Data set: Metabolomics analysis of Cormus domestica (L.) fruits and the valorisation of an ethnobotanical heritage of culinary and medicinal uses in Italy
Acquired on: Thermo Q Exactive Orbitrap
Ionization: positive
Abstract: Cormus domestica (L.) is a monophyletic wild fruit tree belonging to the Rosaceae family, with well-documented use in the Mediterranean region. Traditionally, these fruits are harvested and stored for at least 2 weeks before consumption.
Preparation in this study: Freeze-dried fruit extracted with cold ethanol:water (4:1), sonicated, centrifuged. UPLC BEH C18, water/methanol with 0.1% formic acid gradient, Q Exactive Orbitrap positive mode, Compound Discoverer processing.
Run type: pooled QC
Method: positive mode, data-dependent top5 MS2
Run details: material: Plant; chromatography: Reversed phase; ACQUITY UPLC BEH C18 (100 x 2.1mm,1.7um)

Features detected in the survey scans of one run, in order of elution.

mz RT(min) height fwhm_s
323.2555 9.83 5.5e5 9
341.2060 9.84 3.5e6 4
357.2608 9.84 2.4e6 3
315.1563 9.84 2.3e6 3
311.1260 9.84 2.0e6 6
335.2189 9.84 1.9e6 4
263.1978 9.84 8.1e5 7
171.0985 9.84 7.8e5 105
320.2555 9.85 3.0e6 3
401.2872 9.85 1.2e6 5
331.1876 9.85 1.1e6 3
330.3363 9.87 3.8e6 3
269.2085 9.87 2.2e6 3
395.2764 9.87 2.1e6 5
183.1015 9.87 1.7e6 4
375.2138 9.87 1.7e6 2
141.9583 9.87 1.3e6 20
481.3648 9.87 8.9e5 3
113.0959 9.87 8.2e5 65
365.3025 9.87 6.9e5 6
333.1820 9.87 6.5e5 2
347.2188 9.87 6.0e5 7
465.3334 9.87 5.9e5 5
551.3183 9.88 5.6e6 5
419.2400 9.88 4.3e6 5
329.1590 9.88 2.6e6 3
226.1586 9.88 1.2e6 3
445.3126 9.88 7.3e5 5
458.3108 9.88 7.2e5 5
283.2248 9.88 6.2e5 13
595.3443 9.89 6.6e6 5
463.2661 9.89 6.4e6 5
507.2923 9.89 5.6e6 5
270.3152 9.89 8.4e5 3
301.2154 9.89 6.6e5 3
284.2946 9.89 6.1e5 12
683.3970 9.91 5.5e6 3
727.4232 9.91 3.6e6 4
121.0646 9.91 2.4e6 5
590.3893 9.91 2.1e6 5
546.3629 9.91 2.0e6 5
634.4153 9.91 1.9e6 5
339.2524 9.91 1.7e6 3
375.2056 9.91 1.5e6 4
502.3368 9.91 1.4e6 5
165.0909 9.91 1.2e6 2
435.3077 9.91 6.5e5 6
302.3051 9.92 4.0e6 3
371.3264 9.92 4.0e6 3
393.3084 9.92 2.8e6 3
771.4492 9.92 2.8e6 3
351.2502 9.92 2.3e6 5
397.2192 9.92 2.2e6 3
678.4417 9.92 1.9e6 4
335.2553 9.92 1.8e6 4
722.4674 9.92 1.7e6 4
815.4754 9.92 1.6e6 3
472.3626 9.93 5.5e6 2
353.2658 9.93 3.5e6 3
441.2457 9.93 2.3e6 4
438.7679 9.93 2.0e6 3
313.2735 9.93 1.1e6 7
463.7597 9.93 7.6e5 3
322.2715 9.94 1.7e6 2
597.3392 9.96 6.4e6 2
553.3132 9.96 4.7e6 3
560.4147 9.96 3.0e6 3
604.4407 9.96 2.8e6 3
91.4605 9.96 1.7e6 4
511.3385 9.96 1.3e6 4
591.2705 9.96 6.7e5 4
343.1948 9.97 6.5e6 3
641.3652 9.97 5.6e6 3
107.0489 9.97 5.2e6 3
74.3787 9.97 4.9e6 3
685.3918 9.97 4.6e6 3
324.2529 9.97 4.4e6 3
74.3774 9.97 3.6e6 3
195.1014 9.97 2.9e6 3
73.8281 9.97 2.8e6 2
73.8268 9.97 2.1e6 2
737.4057 9.97 1.8e6 3
78.7199 9.97 1.6e6 3
365.2080 9.98 6.7e6 3
445.2778 9.98 5.8e6 3
387.2210 9.98 4.9e6 3
409.2342 9.98 4.0e6 2
729.4181 9.98 4.0e6 3
823.5403 9.98 3.9e6 2
79.2705 9.98 2.8e6 3
79.2691 9.98 2.5e6 3
344.3155 9.98 2.2e6 3
773.4437 9.98 2.2e6 2
421.2159 9.98 1.6e6 4
889.5484 9.99 6.6e6 3
522.3082 9.99 5.6e6 3
429.3004 9.99 4.7e6 3
467.2912 9.99 4.6e6 3
451.3136 9.99 4.3e6 3
519.8305 9.99 3.7e6 2
79.0752 9.99 3.4e6 12
884.5928 9.99 3.3e6 3
473.3265 9.99 2.9e6 3
407.2872 9.99 2.8e6 4
468.2494 9.99 1.9e6 3
424.2234 9.99 1.9e6 3
455.3514 9.99 1.0e6 4
566.3348 9.99 6.1e5 4
402.3573 10.01 6.2e6 3
320.2557 10.01 4.6e6 3
298.2739 10.01 1.2e6 7
373.1617 10.02 1.1e6 6
467.3489 10.02 9.8e5 7
279.1928 10.02 8.6e5 2
439.3180 10.02 6.9e5 4
319.2241 10.03 2.5e6 7
463.3389 10.03 7.6e5 22
228.2319 10.05 3.1e6 4
250.2137 10.05 1.6e6 3
283.2241 10.05 1.5e6 5
274.2138 10.06 1.8e6 11
252.2318 10.06 1.1e6 8
337.2344 10.06 1.0e6 6
428.3728 10.06 8.6e5 3
405.2970 10.06 5.4e5 15
391.3177 10.07 4.6e6 4
118.0860 10.07 7.4e5 62
499.3752 10.07 6.7e5 3
351.3253 10.07 5.5e5 3
353.2658 10.09 3.5e6 3
307.2604 10.09 2.1e6 5
262.2138 10.09 2.0e6 3
307.2240 10.09 1.8e6 8
309.2033 10.09 1.6e6 18
104.1068 10.09 1.3e6 3
493.3282 10.09 1.1e6 4
445.3280 10.09 7.4e5 5
367.2816 10.09 5.6e5 3
483.3802 10.10 5.5e6 4
240.2318 10.10 1.7e6 3
269.2087 10.10 8.0e5 5
355.1521 10.10 7.7e5 4
311.2189 10.10 6.5e5 4
311.2940 10.11 4.2e6 3
419.3126 10.11 2.6e6 4
425.3771 10.11 7.9e5 3
291.2292 10.11 5.8e5 23
321.2396 10.13 5.7e6 4
313.2733 10.13 2.2e6 4
299.2578 10.13 1.5e6 3
293.2085 10.13 1.3e6 4
395.2763 10.13 9.7e5 5
285.2421 10.13 6.8e5 9
298.2138 10.13 6.0e5 6
349.2708 10.13 5.6e5 7
349.2345 10.14 9.2e5 11
465.3546 10.14 8.7e5 9
91.0388 10.14 5.3e5 74
391.2449 10.15 2.2e6 2
389.3020 10.15 1.4e6 7
401.3020 10.15 8.0e5 3
209.1143 10.15 6.9e5 64
331.2240 10.17 4.7e6 6
437.3408 10.17 2.4e6 3
309.2410 10.17 1.6e6 8
335.2916 10.17 1.5e6 4
409.3458 10.17 1.3e6 3
309.2761 10.17 1.3e6 3
305.2104 10.17 1.2e6 3
589.3403 10.17 9.2e5 2
241.0679 10.17 8.3e5 43
189.1634 10.17 7.9e5 9
517.3257 10.17 6.4e5 6
140.0679 10.18 1.4e6 19
227.1249 10.18 1.3e6 63
327.2504 10.18 9.0e5 5
379.2450 10.18 8.7e5 6
323.2553 10.19 6.1e6 3
312.3621 10.19 5.0e6 3
477.3334 10.19 4.5e6 3
283.2629 10.19 2.8e6 4
371.1622 10.19 1.7e6 11
235.2052 10.19 8.4e5 10
363.2502 10.19 6.6e5 12
293.2466 10.21 1.2e6 6
141.9584 10.21 1.2e6 33
395.3129 10.22 1.2e6 2
421.3285 10.22 8.2e5 9
419.2761 10.22 7.0e5 6
490.3886 10.22 5.6e5 8
473.3620 10.23 6.9e6 3
407.3127 10.23 3.1e6 6
507.3286 10.23 7.1e5 4
463.3025 10.23 6.7e5 4
399.1782 10.23 6.2e5 5
316.2034 10.25 2.9e6 6
261.2210 10.25 2.3e6 5
104.1068 10.25 2.0e6 3
262.2139 10.25 1.7e6 2
240.2318 10.25 1.7e6 4
362.1998 10.25 1.6e6 5
323.3053 10.25 1.6e6 5
551.3549 10.25 6.9e5 4
363.2865 10.26 6.0e6 3
297.2398 10.26 3.4e6 6
355.3203 10.26 1.0e6 3
323.2942 10.26 7.0e5 4
455.3513 10.27 5.0e6 10
293.2085 10.27 1.9e6 3
162.9914 10.27 1.3e6 27
343.2838 10.27 1.0e6 6
263.1979 10.27 9.8e5 5
288.2297 10.27 8.5e5 6
438.3441 10.27 7.4e5 9
203.1791 10.27 6.8e5 4
266.2476 10.27 6.7e5 5
403.3177 10.29 5.4e6 3
207.1740 10.29 1.7e6 4
381.3362 10.29 1.2e6 3
151.0962 10.29 6.2e5 9
336.3102 10.29 6.1e5 3
505.3858 10.29 5.3e5 28
468.3889 10.30 2.2e6 5
424.3627 10.30 2.0e6 5
380.3365 10.30 1.7e6 5
467.3490 10.30 1.4e6 4
257.1895 10.30 1.3e6 4
443.2043 10.30 5.6e5 4
407.3364 10.30 5.3e5 4
517.3702 10.31 4.4e6 6
512.4151 10.31 2.1e6 5
556.4412 10.31 1.4e6 5
323.2187 10.31 1.0e6 10
600.4674 10.31 9.6e5 6
380.2453 10.31 6.9e5 9
402.2583 10.31 5.7e5 8
172.1329 10.31 5.5e5 8
344.2168 10.33 4.5e6 3
237.2210 10.33 4.4e6 3
362.1662 10.33 4.4e6 2
292.2034 10.33 4.3e6 3
299.3053 10.33 4.2e6 3
561.3963 10.33 3.3e6 6
535.3387 10.33 7.4e5 5
644.4935 10.33 6.8e5 4
737.5003 10.33 5.8e5 3
688.5194 10.33 5.4e5 3
605.4225 10.34 2.4e6 6
649.4486 10.34 1.3e6 6
693.4750 10.34 8.7e5 9
349.3073 10.34 8.3e5 6
367.2456 10.34 7.1e5 6
329.2446 10.35 1.2e6 4
291.1951 10.35 9.0e5 11
437.3236 10.35 6.8e5 5
487.2308 10.35 6.7e5 4
347.2552 10.35 6.3e5 5
313.1770 10.37 2.6e6 3
325.2345 10.37 2.4e6 3
277.2135 10.37 1.7e6 4
326.1998 10.37 1.0e6 5
477.3543 10.37 7.3e5 7
253.2135 10.38 4.2e6 4
375.2501 10.38 1.9e6 5
171.1376 10.38 1.1e6 2
493.3282 10.39 4.2e6 3
374.3023 10.39 1.7e6 3
279.2315 10.39 9.7e5 6
433.3284 10.39 9.3e5 4
465.2817 10.41 4.9e6 6
275.2578 10.41 2.8e6 2
377.3021 10.41 1.6e6 2
295.2629 10.41 1.6e6 7
629.4016 10.41 1.5e6 3
575.2828 10.41 5.6e5 3
149.0070 10.41 5.4e5 26
468.3890 10.42 1.8e6 3
424.3627 10.42 1.8e6 3
512.4150 10.42 1.6e6 6
649.4485 10.42 1.4e6 3
556.4412 10.42 1.3e6 3
363.3099 10.42 1.1e6 4
460.3263 10.42 7.2e5 4
473.3443 10.43 5.8e6 4
517.3701 10.43 3.6e6 4
561.3962 10.43 2.6e6 3
267.2291 10.43 9.3e5 14
619.3090 10.43 6.4e5 3
357.2033 10.45 4.1e6 4
361.2345 10.45 1.9e6 3
335.2211 10.45 8.2e5 3
315.2525 10.46 2.6e6 6
245.2259 10.48 6.4e6 2
388.1820 10.48 5.0e6 2
348.2380 10.48 3.6e6 2
311.3055 10.48 3.0e6 2
390.1788 10.48 2.8e6 2
339.3368 10.48 2.4e6 2
198.1850 10.48 2.1e6 2
380.1873 10.48 2.1e6 2
75.5601 10.48 1.9e6 2
184.1693 10.48 1.6e6 2
392.1769 10.48 1.6e6 2
170.1537 10.48 1.5e6 2
156.1381 10.48 1.4e6 2
142.1225 10.48 1.2e6 2
114.0912 10.48 1.2e6 14
210.1850 10.48 9.3e5 4
72.7349 10.48 6.8e5 3
580.3952 10.48 6.4e5 3
270.2791 10.49 1.3e6 3
579.3857 10.49 6.4e5 4
107.0701 10.49 6.0e5 10
407.3129 10.49 5.7e5 4
394.3522 10.50 3.3e6 6
663.4643 10.50 2.4e6 6
277.2135 10.50 2.4e6 4
351.2500 10.50 2.4e6 3
576.4154 10.50 2.1e6 6
350.3259 10.50 1.9e6 5
377.3256 10.50 1.8e6 5
707.4905 10.50 1.3e6 6
151.0962 10.50 1.0e6 5
421.3282 10.50 9.3e5 7
409.2663 10.50 8.2e5 5
195.1224 10.50 7.9e5 8
422.3834 10.50 6.9e5 5
751.5162 10.50 6.3e5 5
702.5353 10.50 5.8e5 4
482.4045 10.51 3.7e6 6
526.4306 10.51 3.4e6 6
438.3785 10.51 3.3e6 6
433.3647 10.51 3.2e6 4
105.1102 10.51 2.8e6 2
570.4567 10.51 2.3e6 6
326.2454 10.51 1.3e6 9
369.2601 10.51 7.9e5 4
421.3516 10.51 7.7e5 5
413.2869 10.51 5.5e5 6
465.3780 10.51 5.4e5 9
461.3596 10.53 1.5e6 7
353.2294 10.53 1.2e6 3
575.4120 10.54 4.7e6 6
619.4382 10.54 3.4e6 6
297.2784 10.54 2.5e6 3
614.4831 10.54 1.6e6 6
325.2346 10.54 1.1e6 3
371.1623 10.57 7.0e5 12
353.3410 10.58 2.1e6 3
523.3585 10.58 1.5e6 3
323.2553 10.58 1.4e6 3
339.2503 10.58 1.2e6 6
544.3367 10.59 4.2e6 3
351.2501 10.59 2.8e6 3
441.2818 10.59 1.4e6 5
431.3490 10.59 1.1e6 6
537.3549 10.59 9.3e5 5
431.2788 10.59 6.8e5 10
383.2765 10.59 6.4e5 7
353.2294 10.61 1.2e6 3
149.0070 10.61 6.1e5 6
352.2617 10.61 5.9e5 6
405.2030 10.61 5.7e5 6
306.2788 10.62 3.0e6 4
312.2588 10.62 9.9e5 3
769.5061 10.62 8.8e5 4
246.8977 10.62 5.5e5 50
479.3490 10.63 5.5e6 5
549.3755 10.63 3.7e6 5
593.4016 10.63 3.6e6 4
461.3231 10.63 3.2e6 5
191.1792 10.63 3.0e6 5
637.4277 10.63 2.8e6 4
681.4541 10.63 2.2e6 4
501.3308 10.63 1.8e6 4
725.4803 10.63 1.3e6 3
417.2969 10.63 1.3e6 6
282.2213 10.63 1.2e6 4
588.4465 10.63 1.0e6 3
467.2974 10.63 9.9e5 5
544.4201 10.63 9.8e5 3
676.4990 10.63 6.8e5 3
720.5251 10.63 6.7e5 3
340.2156 10.65 6.8e6 5
505.3493 10.65 3.9e6 4
294.2192 10.65 3.2e6 5
368.4247 10.65 2.4e6 2
450.3629 10.65 6.8e5 10
643.5262 10.65 6.4e5 27
405.3334 10.66 4.1e6 4
457.3669 10.66 3.0e6 4
316.2608 10.66 1.1e6 3
295.2629 10.66 8.7e5 3
537.3755 10.66 8.7e5 3
349.2708 10.66 7.1e5 16
383.3516 10.66 5.8e5 3
569.3180 10.66 5.4e5 3
149.0177 10.66 5.3e5 7
445.3646 10.67 2.9e6 5
152.9469 10.67 1.8e6 44
